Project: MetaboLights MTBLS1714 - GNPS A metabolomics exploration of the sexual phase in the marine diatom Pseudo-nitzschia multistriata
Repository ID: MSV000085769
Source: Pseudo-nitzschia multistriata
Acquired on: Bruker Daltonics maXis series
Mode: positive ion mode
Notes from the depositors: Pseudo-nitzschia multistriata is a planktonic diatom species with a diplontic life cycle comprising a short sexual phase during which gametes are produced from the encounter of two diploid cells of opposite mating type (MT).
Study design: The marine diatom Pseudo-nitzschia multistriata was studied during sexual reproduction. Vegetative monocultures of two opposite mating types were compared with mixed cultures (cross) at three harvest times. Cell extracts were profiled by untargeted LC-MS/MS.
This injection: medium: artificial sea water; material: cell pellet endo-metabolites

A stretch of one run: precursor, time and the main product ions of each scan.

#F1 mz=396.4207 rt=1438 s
mz: 396.4203, int: 1000

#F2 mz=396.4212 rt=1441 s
mz: 396.4207, int: 1000 / mz: 130.1597, int: 31

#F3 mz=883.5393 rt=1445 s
mz: 883.5386, int: 1000 / mz: 593.2757, int: 495 / mz: 460.2259, int: 493 / mz: 533.2560, int: 445 / mz: 461.2323, int: 354 / mz: 459.2188, int: 277 / mz: 594.2794, int: 212 / mz: 445.2030, int: 194 / mz: 505.2247, int: 187 / mz: 433.2377, int: 167 / mz: 431.1872, int: 160 / mz: 447.2170, int: 159 / mz: 534.2591, int: 129 / mz: 462.2380, int: 113

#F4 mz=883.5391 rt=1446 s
mz: 883.5397, int: 1000 / mz: 593.2766, int: 444 / mz: 460.2259, int: 430 / mz: 533.2570, int: 421 / mz: 461.2332, int: 295 / mz: 459.2192, int: 267 / mz: 445.2033, int: 238 / mz: 505.2252, int: 213 / mz: 594.2811, int: 206 / mz: 446.2101, int: 180 / mz: 431.1880, int: 167 / mz: 433.2393, int: 165 / mz: 447.2169, int: 161 / mz: 534.2585, int: 153

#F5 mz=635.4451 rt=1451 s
mz: 635.4442, int: 1000 / mz: 579.3812, int: 276 / mz: 226.9519, int: 274 / mz: 430.2849, int: 165 / mz: 580.3852, int: 129 / mz: 605.3964, int: 120 / mz: 606.3994, int: 64 / mz: 90.9766, int: 61 / mz: 431.2886, int: 47 / mz: 243.1382, int: 43 / mz: 228.1487, int: 40 / mz: 633.4567, int: 39 / mz: 158.9644, int: 31 / mz: 359.2185, int: 27

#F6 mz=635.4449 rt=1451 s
mz: 635.4445, int: 1000 / mz: 579.3820, int: 324 / mz: 226.9521, int: 186 / mz: 430.2851, int: 181 / mz: 580.3840, int: 131 / mz: 605.3974, int: 126 / mz: 228.1482, int: 49 / mz: 431.2879, int: 48 / mz: 606.4000, int: 46 / mz: 90.9763, int: 38 / mz: 243.1372, int: 37 / mz: 359.2201, int: 30 / mz: 581.3882, int: 23 / mz: 633.4552, int: 17

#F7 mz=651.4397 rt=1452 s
mz: 651.4391, int: 1000 / mz: 649.4504, int: 29 / mz: 523.2842, int: 26

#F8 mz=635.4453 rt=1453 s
mz: 635.4445, int: 1000 / mz: 579.3819, int: 409 / mz: 430.2855, int: 209 / mz: 580.3859, int: 133 / mz: 605.3978, int: 133 / mz: 226.9525, int: 117 / mz: 431.2893, int: 74 / mz: 228.1497, int: 60 / mz: 606.4008, int: 54 / mz: 243.1363, int: 48 / mz: 581.3881, int: 31 / mz: 90.9771, int: 29 / mz: 228.1121, int: 22 / mz: 607.4048, int: 17

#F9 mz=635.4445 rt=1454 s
mz: 635.4442, int: 1000 / mz: 579.3818, int: 473 / mz: 430.2852, int: 257 / mz: 580.3854, int: 206 / mz: 605.3966, int: 116 / mz: 226.9520, int: 98 / mz: 431.2883, int: 71 / mz: 228.1494, int: 65 / mz: 606.4002, int: 51 / mz: 243.1360, int: 48 / mz: 581.3869, int: 40 / mz: 90.9770, int: 25 / mz: 228.1122, int: 18 / mz: 229.1529, int: 18

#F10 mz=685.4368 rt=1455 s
mz: 685.4362, int: 1000

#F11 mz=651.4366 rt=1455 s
mz: 651.4390, int: 1000 / mz: 649.4490, int: 40

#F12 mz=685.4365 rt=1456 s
mz: 685.4369, int: 1000

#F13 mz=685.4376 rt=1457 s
mz: 685.4375, int: 1000 / mz: 685.7962, int: 6

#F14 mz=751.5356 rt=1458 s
mz: 751.5346, int: 1000 / mz: 685.4365, int: 304 / mz: 686.4404, int: 113 / mz: 495.2929, int: 46 / mz: 497.3109, int: 24 / mz: 88.1120, int: 18 / mz: 86.0970, int: 14 / mz: 73.0289, int: 13 / mz: 97.0281, int: 12

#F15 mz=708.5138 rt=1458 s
mz: 327.0792, int: 1000 / mz: 663.4559, int: 681 / mz: 607.3932, int: 645 / mz: 664.4598, int: 337 / mz: 551.3299, int: 315 / mz: 608.3970, int: 269 / mz: 328.0826, int: 203 / mz: 383.1427, int: 174 / mz: 251.0479, int: 140 / mz: 552.3331, int: 132 / mz: 495.2666, int: 120 / mz: 665.4640, int: 109 / mz: 384.1444, int: 75 / mz: 609.4020, int: 70

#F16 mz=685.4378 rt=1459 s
mz: 685.4382, int: 1000 / mz: 685.7966, int: 9

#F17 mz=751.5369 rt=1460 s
mz: 751.5355, int: 1000 / mz: 685.4372, int: 684 / mz: 686.4409, int: 282 / mz: 88.1118, int: 50 / mz: 495.2941, int: 43 / mz: 687.4465, int: 30 / mz: 497.3101, int: 26

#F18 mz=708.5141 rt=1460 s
mz: 327.0796, int: 1000 / mz: 607.3931, int: 816 / mz: 663.4566, int: 764 / mz: 608.3969, int: 334 / mz: 664.4598, int: 308 / mz: 551.3302, int: 254 / mz: 383.1417, int: 232 / mz: 328.0829, int: 197 / mz: 251.0474, int: 181 / mz: 552.3352, int: 152 / mz: 495.2672, int: 144 / mz: 665.4614, int: 79 / mz: 384.1458, int: 64 / mz: 439.2043, int: 51

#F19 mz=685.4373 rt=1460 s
mz: 685.4377, int: 1000 / mz: 685.7950, int: 8

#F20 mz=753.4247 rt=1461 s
mz: 685.4372, int: 1000 / mz: 751.5344, int: 616 / mz: 686.4407, int: 449 / mz: 687.4442, int: 86 / mz: 94.0655, int: 66 / mz: 495.2961, int: 30

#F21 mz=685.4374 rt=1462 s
mz: 685.4376, int: 1000 / mz: 685.8067, int: 7 / mz: 685.7962, int: 7

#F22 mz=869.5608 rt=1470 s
mz: 869.5590, int: 1000 / mz: 487.2506, int: 504 / mz: 460.2268, int: 265 / mz: 459.2190, int: 213 / mz: 533.2568, int: 204 / mz: 473.2347, int: 184 / mz: 461.2332, int: 183 / mz: 488.2545, int: 178 / mz: 593.2753, int: 178 / mz: 591.2618, int: 168 / mz: 474.2407, int: 136 / mz: 445.2383, int: 134 / mz: 459.2537, int: 118 / mz: 531.2417, int: 114

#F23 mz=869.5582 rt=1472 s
mz: 869.5582, int: 1000 / mz: 487.2495, int: 584 / mz: 473.2336, int: 192 / mz: 488.2525, int: 180 / mz: 591.2594, int: 169 / mz: 459.2180, int: 147 / mz: 459.2532, int: 133 / mz: 444.2303, int: 111 / mz: 533.2557, int: 109 / mz: 445.2379, int: 107 / mz: 531.2392, int: 107 / mz: 460.2248, int: 100 / mz: 474.2388, int: 89 / mz: 461.2325, int: 86

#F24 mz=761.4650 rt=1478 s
mz: 761.4648, int: 1000 / mz: 445.2021, int: 166 / mz: 433.2397, int: 134 / mz: 460.2257, int: 131 / mz: 431.1868, int: 119 / mz: 461.2329, int: 113 / mz: 446.2093, int: 105 / mz: 447.2166, int: 89 / mz: 459.2188, int: 82 / mz: 473.2349, int: 72 / mz: 434.2431, int: 70 / mz: 505.2240, int: 63 / mz: 419.2229, int: 56 / mz: 432.1929, int: 53

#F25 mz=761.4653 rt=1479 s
mz: 761.4653, int: 1000 / mz: 460.2264, int: 185 / mz: 433.2389, int: 155 / mz: 461.2334, int: 143 / mz: 445.2027, int: 122 / mz: 446.2085, int: 116 / mz: 431.1874, int: 99 / mz: 447.2171, int: 88 / mz: 459.2181, int: 78 / mz: 417.2086, int: 78 / mz: 432.1927, int: 67 / mz: 434.2446, int: 65 / mz: 505.2245, int: 63 / mz: 473.2350, int: 58

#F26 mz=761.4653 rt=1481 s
mz: 761.4659, int: 1000 / mz: 445.2038, int: 181 / mz: 460.2267, int: 156 / mz: 461.2334, int: 144 / mz: 433.2396, int: 129 / mz: 446.2093, int: 128 / mz: 447.2175, int: 104 / mz: 431.1879, int: 101 / mz: 459.2186, int: 87 / mz: 432.1938, int: 66 / mz: 505.2247, int: 55 / mz: 417.2071, int: 53 / mz: 419.2237, int: 52 / mz: 434.2442, int: 46

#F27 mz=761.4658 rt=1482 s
mz: 761.4653, int: 1000 / mz: 445.2034, int: 178 / mz: 461.2322, int: 141 / mz: 460.2258, int: 141 / mz: 446.2092, int: 132 / mz: 433.2396, int: 131 / mz: 431.1873, int: 129 / mz: 447.2175, int: 103 / mz: 459.2195, int: 83 / mz: 432.1920, int: 72 / mz: 505.2242, int: 61 / mz: 434.2433, int: 59 / mz: 417.2090, int: 55 / mz: 431.2236, int: 51

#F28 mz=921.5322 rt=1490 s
mz: 625.2220, int: 1000 / mz: 626.2256, int: 419 / mz: 643.2317, int: 400 / mz: 627.2217, int: 289 / mz: 644.2353, int: 147 / mz: 903.5229, int: 139 / mz: 645.2313, int: 138 / mz: 537.2048, int: 118 / mz: 628.2247, int: 105 / mz: 905.5242, int: 102 / mz: 904.5244, int: 85 / mz: 523.1872, int: 66 / mz: 522.1816, int: 63 / mz: 921.5290, int: 63

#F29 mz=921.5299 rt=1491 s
mz: 625.2219, int: 1000 / mz: 627.2206, int: 425 / mz: 626.2255, int: 381 / mz: 643.2313, int: 357 / mz: 903.5182, int: 203 / mz: 644.2339, int: 157 / mz: 645.2303, int: 146 / mz: 537.2057, int: 135 / mz: 904.5262, int: 114 / mz: 628.2230, int: 109 / mz: 642.2222, int: 91 / mz: 921.5285, int: 82 / mz: 905.5219, int: 78 / mz: 487.2140, int: 62

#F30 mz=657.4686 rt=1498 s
mz: 589.4807, int: 1000 / mz: 590.4844, int: 378 / mz: 90.9768, int: 109 / mz: 591.4860, int: 100

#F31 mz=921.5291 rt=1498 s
mz: 625.2228, int: 1000 / mz: 643.2326, int: 357 / mz: 626.2257, int: 350 / mz: 627.2218, int: 350 / mz: 537.2056, int: 160 / mz: 903.5204, int: 156 / mz: 645.2325, int: 154 / mz: 644.2355, int: 142 / mz: 904.5245, int: 109 / mz: 628.2228, int: 105 / mz: 921.5292, int: 96 / mz: 905.5189, int: 81 / mz: 522.1810, int: 71 / mz: 642.2258, int: 58

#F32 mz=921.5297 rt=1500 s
mz: 625.2230, int: 1000 / mz: 626.2257, int: 458 / mz: 627.2217, int: 406 / mz: 643.2323, int: 377 / mz: 903.5204, int: 170 / mz: 644.2349, int: 162 / mz: 645.2322, int: 120 / mz: 537.2054, int: 111 / mz: 628.2222, int: 110 / mz: 904.5244, int: 102 / mz: 522.1828, int: 71 / mz: 905.5221, int: 70 / mz: 642.2244, int: 68 / mz: 921.5311, int: 67

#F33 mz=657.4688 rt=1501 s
mz: 589.4816, int: 1000 / mz: 590.4847, int: 354 / mz: 90.9770, int: 143 / mz: 591.4891, int: 68

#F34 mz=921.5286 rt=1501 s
mz: 625.2225, int: 1000 / mz: 626.2256, int: 368 / mz: 627.2219, int: 349 / mz: 643.2332, int: 337 / mz: 537.2070, int: 167 / mz: 644.2354, int: 161 / mz: 645.2335, int: 146 / mz: 903.5197, int: 127 / mz: 904.5248, int: 99 / mz: 628.2230, int: 92 / mz: 905.5227, int: 86 / mz: 642.2239, int: 73 / mz: 538.2094, int: 72 / mz: 522.1816, int: 72

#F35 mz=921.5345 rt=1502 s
mz: 625.2230, int: 1000 / mz: 626.2263, int: 362 / mz: 643.2330, int: 337 / mz: 627.2218, int: 336 / mz: 903.5214, int: 171 / mz: 537.2064, int: 155 / mz: 644.2366, int: 131 / mz: 645.2318, int: 123 / mz: 628.2244, int: 106 / mz: 904.5240, int: 88 / mz: 905.5214, int: 83 / mz: 523.1883, int: 77 / mz: 921.5315, int: 73 / mz: 522.1807, int: 73

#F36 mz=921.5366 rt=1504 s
mz: 625.2225, int: 1000 / mz: 626.2254, int: 378 / mz: 643.2328, int: 350 / mz: 627.2216, int: 323 / mz: 537.2062, int: 149 / mz: 903.5189, int: 139 / mz: 645.2310, int: 133 / mz: 644.2339, int: 125 / mz: 904.5250, int: 90 / mz: 628.2242, int: 84 / mz: 905.5223, int: 73 / mz: 642.2249, int: 68 / mz: 921.5317, int: 62 / mz: 523.1882, int: 56

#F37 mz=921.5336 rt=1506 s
mz: 625.2237, int: 1000 / mz: 643.2336, int: 356 / mz: 626.2268, int: 328 / mz: 627.2219, int: 314 / mz: 537.2082, int: 163 / mz: 644.2371, int: 147 / mz: 903.5211, int: 144 / mz: 645.2327, int: 122 / mz: 628.2245, int: 108 / mz: 904.5239, int: 93 / mz: 522.1840, int: 81 / mz: 905.5212, int: 77 / mz: 523.1901, int: 72 / mz: 538.2108, int: 65

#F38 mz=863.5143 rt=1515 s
mz: 460.2263, int: 1000 / mz: 593.2762, int: 940 / mz: 459.2190, int: 902 / mz: 533.2556, int: 812 / mz: 461.2330, int: 805 / mz: 863.5123, int: 663 / mz: 445.2041, int: 641 / mz: 505.2257, int: 521 / mz: 591.2602, int: 474 / mz: 433.2389, int: 432 / mz: 592.2669, int: 413 / mz: 446.2094, int: 399 / mz: 458.2097, int: 386 / mz: 447.2180, int: 369

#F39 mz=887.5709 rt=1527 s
mz: 887.5703, int: 1000 / mz: 460.2252, int: 252 / mz: 459.2204, int: 177 / mz: 461.2339, int: 171 / mz: 533.2573, int: 134 / mz: 447.2188, int: 117 / mz: 821.6644, int: 116 / mz: 505.2237, int: 105 / mz: 445.2031, int: 103 / mz: 446.2109, int: 96 / mz: 431.1882, int: 86 / mz: 823.6797, int: 82 / mz: 433.2414, int: 71 / mz: 473.2340, int: 64

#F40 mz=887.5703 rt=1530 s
mz: 887.5715, int: 1000 / mz: 460.2264, int: 184 / mz: 459.2195, int: 155 / mz: 461.2336, int: 150 / mz: 431.1886, int: 83 / mz: 445.2045, int: 80 / mz: 433.2403, int: 79 / mz: 447.2184, int: 79 / mz: 533.2559, int: 74 / mz: 505.2257, int: 71 / mz: 446.2105, int: 68 / mz: 462.2385, int: 52 / mz: 473.2350, int: 51 / mz: 434.2458, int: 47

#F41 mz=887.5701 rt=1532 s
mz: 887.5708, int: 1000 / mz: 460.2259, int: 196 / mz: 459.2193, int: 193 / mz: 461.2337, int: 186 / mz: 447.2187, int: 117 / mz: 433.2399, int: 115 / mz: 445.2033, int: 110 / mz: 533.2567, int: 105 / mz: 505.2251, int: 90 / mz: 446.2100, int: 82 / mz: 431.1880, int: 71 / mz: 473.2344, int: 63 / mz: 462.2386, int: 58 / mz: 434.2450, int: 55

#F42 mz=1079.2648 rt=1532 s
mz: 1079.2646, int: 1000 / mz: 1077.2649, int: 721

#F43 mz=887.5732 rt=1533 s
mz: 887.5709, int: 1000 / mz: 460.2263, int: 220 / mz: 459.2200, int: 196 / mz: 461.2337, int: 182 / mz: 433.2403, int: 102 / mz: 533.2563, int: 93 / mz: 445.2034, int: 90 / mz: 447.2186, int: 85 / mz: 505.2252, int: 83 / mz: 446.2104, int: 78 / mz: 431.1884, int: 78 / mz: 870.5691, int: 70 / mz: 473.2354, int: 61 / mz: 434.2452, int: 61

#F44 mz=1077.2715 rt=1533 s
mz: 1077.2665, int: 1000 / mz: 73.0473, int: 34

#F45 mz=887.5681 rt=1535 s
mz: 887.5700, int: 1000 / mz: 460.2254, int: 261 / mz: 459.2190, int: 253 / mz: 461.2331, int: 201 / mz: 433.2391, int: 118 / mz: 445.2034, int: 116 / mz: 870.5662, int: 108 / mz: 447.2185, int: 102 / mz: 533.2548, int: 95 / mz: 431.1880, int: 89 / mz: 446.2098, int: 80 / mz: 505.2245, int: 80 / mz: 871.5703, int: 71 / mz: 473.2343, int: 64

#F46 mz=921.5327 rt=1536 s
mz: 643.2336, int: 1000 / mz: 644.2366, int: 427 / mz: 921.5328, int: 361 / mz: 645.2323, int: 302 / mz: 625.2221, int: 255 / mz: 537.2080, int: 198 / mz: 642.2262, int: 146 / mz: 627.2209, int: 120 / mz: 626.2258, int: 111 / mz: 538.2097, int: 99 / mz: 522.1826, int: 87 / mz: 646.2335, int: 86 / mz: 509.1770, int: 79 / mz: 539.2063, int: 75

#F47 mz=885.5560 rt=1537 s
mz: 459.2195, int: 1000 / mz: 460.2268, int: 969 / mz: 870.5679, int: 786 / mz: 461.2348, int: 618 / mz: 885.5540, int: 548 / mz: 533.2571, int: 446 / mz: 433.2403, int: 406 / mz: 445.2044, int: 389 / mz: 447.2179, int: 376 / mz: 871.5714, int: 354 / mz: 446.2101, int: 313 / mz: 473.2352, int: 313 / mz: 505.2267, int: 312 / mz: 431.1883, int: 284

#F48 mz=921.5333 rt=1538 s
mz: 643.2333, int: 1000 / mz: 644.2362, int: 407 / mz: 921.5309, int: 401 / mz: 645.2321, int: 358 / mz: 625.2228, int: 286 / mz: 537.2057, int: 229 / mz: 642.2261, int: 139 / mz: 626.2253, int: 109 / mz: 627.2223, int: 104 / mz: 538.2093, int: 96 / mz: 646.2338, int: 92 / mz: 522.1815, int: 88 / mz: 539.2059, int: 81 / mz: 523.1904, int: 80

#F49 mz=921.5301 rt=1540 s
mz: 643.2329, int: 1000 / mz: 921.5303, int: 465 / mz: 644.2363, int: 434 / mz: 645.2309, int: 378 / mz: 625.2213, int: 262 / mz: 537.2065, int: 237 / mz: 646.2332, int: 108 / mz: 642.2232, int: 106 / mz: 626.2249, int: 102 / mz: 627.2200, int: 97 / mz: 507.1589, int: 97 / mz: 523.1895, int: 97 / mz: 538.2085, int: 91 / mz: 539.2032, int: 88

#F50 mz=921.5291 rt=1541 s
mz: 643.2330, int: 1000 / mz: 644.2354, int: 408 / mz: 645.2320, int: 361 / mz: 921.5308, int: 357 / mz: 625.2228, int: 277 / mz: 537.2066, int: 139 / mz: 642.2244, int: 120 / mz: 626.2257, int: 111 / mz: 646.2342, int: 105 / mz: 523.1898, int: 92 / mz: 627.2213, int: 72 / mz: 509.1750, int: 69 / mz: 522.1812, int: 67 / mz: 487.2118, int: 65

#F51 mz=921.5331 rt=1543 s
mz: 643.2333, int: 1000 / mz: 921.5310, int: 399 / mz: 645.2319, int: 361 / mz: 644.2360, int: 345 / mz: 625.2231, int: 215 / mz: 537.2062, int: 195 / mz: 642.2248, int: 117 / mz: 523.1877, int: 112 / mz: 522.1820, int: 103 / mz: 646.2333, int: 98 / mz: 626.2263, int: 90 / mz: 538.2094, int: 88 / mz: 627.2233, int: 79 / mz: 496.1645, int: 73

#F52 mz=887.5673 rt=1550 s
mz: 575.2675, int: 1000 / mz: 459.2193, int: 672 / mz: 885.5549, int: 521 / mz: 460.2249, int: 430 / mz: 576.2703, int: 375 / mz: 473.2347, int: 346 / mz: 887.5662, int: 289 / mz: 461.2327, int: 233 / mz: 487.2498, int: 156 / mz: 445.2027, int: 149 / mz: 515.2457, int: 144 / mz: 474.2393, int: 141 / mz: 505.2247, int: 137 / mz: 431.1876, int: 122

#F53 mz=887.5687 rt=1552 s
mz: 575.2665, int: 1000 / mz: 885.5541, int: 732 / mz: 459.2189, int: 610 / mz: 460.2243, int: 442 / mz: 576.2700, int: 403 / mz: 473.2343, int: 342 / mz: 887.5641, int: 329 / mz: 461.2315, int: 248 / mz: 445.2019, int: 187 / mz: 445.2393, int: 180 / mz: 515.2458, int: 165 / mz: 474.2383, int: 137 / mz: 487.2511, int: 137 / mz: 433.2388, int: 136

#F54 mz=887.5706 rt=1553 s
mz: 575.2667, int: 1000 / mz: 885.5543, int: 935 / mz: 459.2192, int: 737 / mz: 460.2253, int: 594 / mz: 473.2347, int: 467 / mz: 576.2698, int: 405 / mz: 887.5637, int: 376 / mz: 461.2332, int: 327 / mz: 445.2036, int: 283 / mz: 474.2396, int: 226 / mz: 446.2092, int: 193 / mz: 487.2509, int: 190 / mz: 505.2252, int: 188 / mz: 433.2397, int: 186

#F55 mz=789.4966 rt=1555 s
mz: 789.4974, int: 1000 / mz: 461.2318, int: 136 / mz: 460.2259, int: 135 / mz: 433.2388, int: 124 / mz: 445.2045, int: 121 / mz: 431.1862, int: 115 / mz: 446.2077, int: 103 / mz: 447.2177, int: 71 / mz: 473.2336, int: 63 / mz: 505.2217, int: 58 / mz: 434.2447, int: 57 / mz: 533.2548, int: 52 / mz: 459.2178, int: 49

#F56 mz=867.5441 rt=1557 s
mz: 867.5444, int: 1000 / mz: 593.2777, int: 410 / mz: 460.2275, int: 336 / mz: 461.2322, int: 330 / mz: 533.2562, int: 298 / mz: 459.2191, int: 212 / mz: 445.2031, int: 170 / mz: 594.2804, int: 159 / mz: 505.2240, int: 138 / mz: 446.2105, int: 133 / mz: 534.2596, int: 128 / mz: 447.2180, int: 122 / mz: 433.2396, int: 118 / mz: 592.2693, int: 111

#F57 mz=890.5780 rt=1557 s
mz: 576.2702, int: 1000 / mz: 575.2672, int: 677 / mz: 460.2233, int: 625 / mz: 459.2191, int: 461 / mz: 888.5702, int: 424 / mz: 473.2349, int: 297 / mz: 474.2376, int: 297 / mz: 577.2729, int: 252 / mz: 461.2290, int: 235 / mz: 870.5634, int: 222 / mz: 445.2381, int: 158 / mz: 516.2485, int: 155 / mz: 488.2535, int: 135 / mz: 515.2454, int: 118

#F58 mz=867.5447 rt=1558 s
mz: 867.5448, int: 1000 / mz: 593.2779, int: 384 / mz: 460.2259, int: 344 / mz: 533.2560, int: 296 / mz: 461.2328, int: 266 / mz: 459.2192, int: 191 / mz: 445.2034, int: 167 / mz: 594.2801, int: 138 / mz: 505.2232, int: 132 / mz: 446.2107, int: 128 / mz: 534.2598, int: 117 / mz: 433.2399, int: 117 / mz: 447.2174, int: 110 / mz: 592.2696, int: 109

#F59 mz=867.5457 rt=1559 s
mz: 867.5441, int: 1000 / mz: 460.2266, int: 397 / mz: 593.2770, int: 362 / mz: 461.2336, int: 319 / mz: 533.2563, int: 316 / mz: 459.2198, int: 222 / mz: 445.2036, int: 191 / mz: 433.2399, int: 164 / mz: 505.2248, int: 160 / mz: 446.2104, int: 154 / mz: 431.1882, int: 152 / mz: 447.2184, int: 148 / mz: 594.2804, int: 121 / mz: 592.2701, int: 103

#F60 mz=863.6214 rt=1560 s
mz: 593.2776, int: 1000 / mz: 533.2567, int: 797 / mz: 460.2277, int: 771 / mz: 459.2192, int: 641 / mz: 461.2348, int: 550 / mz: 445.2032, int: 523 / mz: 433.2396, int: 425 / mz: 505.2247, int: 400 / mz: 431.1878, int: 360 / mz: 592.2689, int: 311 / mz: 447.2200, int: 286 / mz: 446.2109, int: 279 / mz: 863.6177, int: 215 / mz: 519.2390, int: 140

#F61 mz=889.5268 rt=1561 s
mz: 575.2670, int: 1000 / mz: 459.2184, int: 578 / mz: 887.5653, int: 562 / mz: 460.2239, int: 475 / mz: 473.2344, int: 421 / mz: 576.2698, int: 385 / mz: 515.2457, int: 180 / mz: 461.2309, int: 172 / mz: 474.2378, int: 167 / mz: 487.2497, int: 140 / mz: 869.5595, int: 139 / mz: 445.2023, int: 138 / mz: 445.2384, int: 120 / mz: 870.5635, int: 116

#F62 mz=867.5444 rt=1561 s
mz: 867.5447, int: 1000 / mz: 460.2265, int: 365 / mz: 593.2771, int: 363 / mz: 533.2567, int: 320 / mz: 461.2334, int: 312 / mz: 459.2193, int: 239 / mz: 445.2037, int: 203 / mz: 594.2808, int: 157 / mz: 433.2402, int: 152 / mz: 505.2252, int: 144 / mz: 447.2184, int: 132 / mz: 431.1881, int: 132 / mz: 534.2596, int: 129 / mz: 446.2100, int: 127

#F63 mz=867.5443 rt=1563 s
mz: 867.5446, int: 1000 / mz: 593.2772, int: 392 / mz: 460.2268, int: 343 / mz: 533.2563, int: 305 / mz: 461.2333, int: 287 / mz: 459.2193, int: 195 / mz: 445.2036, int: 170 / mz: 433.2396, int: 167 / mz: 594.2807, int: 141 / mz: 505.2246, int: 138 / mz: 446.2100, int: 135 / mz: 431.1881, int: 128 / mz: 447.2184, int: 125 / mz: 534.2599, int: 113

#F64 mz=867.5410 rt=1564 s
mz: 867.5441, int: 1000 / mz: 460.2261, int: 417 / mz: 593.2769, int: 406 / mz: 461.2328, int: 368 / mz: 533.2560, int: 323 / mz: 459.2195, int: 286 / mz: 445.2034, int: 182 / mz: 446.2101, int: 180 / mz: 505.2243, int: 175 / mz: 433.2385, int: 165 / mz: 594.2804, int: 163 / mz: 431.1881, int: 147 / mz: 447.2180, int: 141 / mz: 534.2589, int: 125

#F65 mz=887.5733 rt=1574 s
mz: 887.5699, int: 1000 / mz: 460.2269, int: 229 / mz: 461.2333, int: 203 / mz: 459.2200, int: 185 / mz: 433.2391, int: 142 / mz: 445.2038, int: 129 / mz: 447.2191, int: 109 / mz: 431.1870, int: 102 / mz: 446.2083, int: 90 / mz: 473.2343, int: 89 / mz: 434.2449, int: 88 / mz: 533.2535, int: 84 / mz: 462.2378, int: 77 / mz: 432.1949, int: 64

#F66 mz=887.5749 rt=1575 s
mz: 887.5702, int: 1000 / mz: 460.2256, int: 292 / mz: 461.2330, int: 276 / mz: 459.2191, int: 195 / mz: 433.2393, int: 182 / mz: 445.2021, int: 175 / mz: 447.2179, int: 167 / mz: 431.1880, int: 140 / mz: 446.2098, int: 123 / mz: 505.2238, int: 103 / mz: 462.2373, int: 100 / mz: 473.2345, int: 88 / mz: 533.2554, int: 85 / mz: 434.2449, int: 72

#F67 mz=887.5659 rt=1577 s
mz: 887.5695, int: 1000 / mz: 460.2256, int: 230 / mz: 461.2333, int: 229 / mz: 459.2185, int: 176 / mz: 433.2392, int: 137 / mz: 446.2086, int: 131 / mz: 505.2259, int: 118 / mz: 445.2036, int: 116 / mz: 447.2169, int: 107 / mz: 533.2549, int: 91 / mz: 431.1874, int: 85 / mz: 462.2363, int: 78 / mz: 474.2383, int: 73 / mz: 432.1934, int: 69

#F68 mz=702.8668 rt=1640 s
mz: 226.9526, int: 1000 / mz: 90.9770, int: 373 / mz: 362.9283, int: 231 / mz: 158.9645, int: 120 / mz: 294.9406, int: 110 / mz: 430.9153, int: 94 / mz: 227.9565, int: 37 / mz: 498.9029, int: 27 / mz: 228.9568, int: 15 / mz: 363.9321, int: 14 / mz: 566.8923, int: 12

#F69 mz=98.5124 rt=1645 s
mz: 87.0043, int: 1000 / mz: 77.9989, int: 448 / mz: 72.9372, int: 430 / mz: 88.0044, int: 292 / mz: 82.9965, int: 213 / mz: 81.9379, int: 207 / mz: 97.0101, int: 184 / mz: 96.0096, int: 172 / mz: 55.9345, int: 112 / mz: 78.9989, int: 100 / mz: 57.9348, int: 89 / mz: 89.0026, int: 73 / mz: 86.0056, int: 41 / mz: 68.9941, int: 37

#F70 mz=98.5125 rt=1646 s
mz: 87.0043, int: 1000 / mz: 77.9989, int: 434 / mz: 72.9373, int: 352 / mz: 81.9378, int: 229 / mz: 82.9966, int: 199 / mz: 96.0097, int: 168 / mz: 88.0046, int: 148 / mz: 97.0099, int: 126 / mz: 55.9344, int: 98 / mz: 68.9936, int: 78 / mz: 78.9997, int: 58 / mz: 89.0024, int: 55 / mz: 86.0063, int: 48 / mz: 57.9347, int: 46

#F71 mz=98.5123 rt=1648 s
mz: 87.0043, int: 1000 / mz: 77.9989, int: 533 / mz: 72.9372, int: 286 / mz: 82.9967, int: 276 / mz: 81.9376, int: 137 / mz: 96.0095, int: 135 / mz: 88.0045, int: 109 / mz: 68.9935, int: 98 / mz: 97.0098, int: 66 / mz: 78.9990, int: 59 / mz: 55.9348, int: 46 / mz: 86.0065, int: 44 / mz: 97.0002, int: 43 / mz: 83.9967, int: 29

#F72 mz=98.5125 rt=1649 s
mz: 87.0044, int: 1000 / mz: 77.9991, int: 499 / mz: 72.9374, int: 247 / mz: 82.9968, int: 234 / mz: 96.0098, int: 147 / mz: 81.9378, int: 142 / mz: 68.9938, int: 76 / mz: 88.0046, int: 73 / mz: 78.9995, int: 46 / mz: 86.0069, int: 41 / mz: 55.9344, int: 37 / mz: 97.0098, int: 31 / mz: 77.0012, int: 23 / mz: 97.0000, int: 20

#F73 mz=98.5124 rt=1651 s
mz: 87.0043, int: 1000 / mz: 77.9990, int: 578 / mz: 82.9969, int: 284 / mz: 72.9374, int: 248 / mz: 96.0098, int: 139 / mz: 81.9377, int: 138 / mz: 68.9938, int: 86 / mz: 88.0046, int: 61 / mz: 86.0064, int: 50 / mz: 97.0096, int: 47 / mz: 55.9346, int: 46 / mz: 97.0003, int: 37 / mz: 78.9990, int: 35 / mz: 77.0011, int: 32

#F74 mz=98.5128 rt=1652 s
mz: 87.0043, int: 1000 / mz: 77.9990, int: 526 / mz: 82.9969, int: 315 / mz: 72.9373, int: 243 / mz: 81.9377, int: 157 / mz: 96.0097, int: 135 / mz: 68.9938, int: 96 / mz: 88.0045, int: 63 / mz: 86.0067, int: 55 / mz: 97.0000, int: 41 / mz: 78.9995, int: 40 / mz: 55.9343, int: 38 / mz: 97.0098, int: 33 / mz: 90.9482, int: 23

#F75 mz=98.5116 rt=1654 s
mz: 87.0042, int: 1000 / mz: 77.9989, int: 577 / mz: 82.9967, int: 300 / mz: 72.9372, int: 267 / mz: 81.9378, int: 133 / mz: 96.0097, int: 132 / mz: 68.9935, int: 103 / mz: 97.0000, int: 54 / mz: 88.0046, int: 48 / mz: 55.9345, int: 40 / mz: 86.0066, int: 37 / mz: 97.0102, int: 31 / mz: 78.9992, int: 22 / mz: 77.0011, int: 22

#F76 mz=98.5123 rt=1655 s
mz: 87.0042, int: 1000 / mz: 77.9989, int: 486 / mz: 72.9372, int: 400 / mz: 82.9967, int: 240 / mz: 81.9376, int: 212 / mz: 96.0097, int: 159 / mz: 68.9936, int: 75 / mz: 55.9345, int: 74 / mz: 88.0045, int: 56 / mz: 97.0001, int: 44 / mz: 90.9483, int: 35 / mz: 78.9995, int: 33 / mz: 77.0011, int: 33 / mz: 97.0091, int: 32

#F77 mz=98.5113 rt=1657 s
mz: 87.0040, int: 1000 / mz: 77.9987, int: 474 / mz: 72.9371, int: 378 / mz: 81.9374, int: 212 / mz: 82.9967, int: 197 / mz: 96.0094, int: 185 / mz: 55.9345, int: 73 / mz: 68.9933, int: 58 / mz: 86.0065, int: 45 / mz: 88.0046, int: 41 / mz: 96.9999, int: 35 / mz: 78.9991, int: 29 / mz: 90.9476, int: 26 / mz: 77.0013, int: 22

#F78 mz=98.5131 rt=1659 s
mz: 87.0039, int: 1000 / mz: 77.9986, int: 491 / mz: 72.9369, int: 275 / mz: 82.9964, int: 231 / mz: 81.9372, int: 164 / mz: 96.0092, int: 153 / mz: 86.0062, int: 68 / mz: 68.9932, int: 65 / mz: 88.0042, int: 62 / mz: 55.9344, int: 46 / mz: 96.9996, int: 35 / mz: 77.0008, int: 26 / mz: 97.0097, int: 25 / mz: 70.9420, int: 21
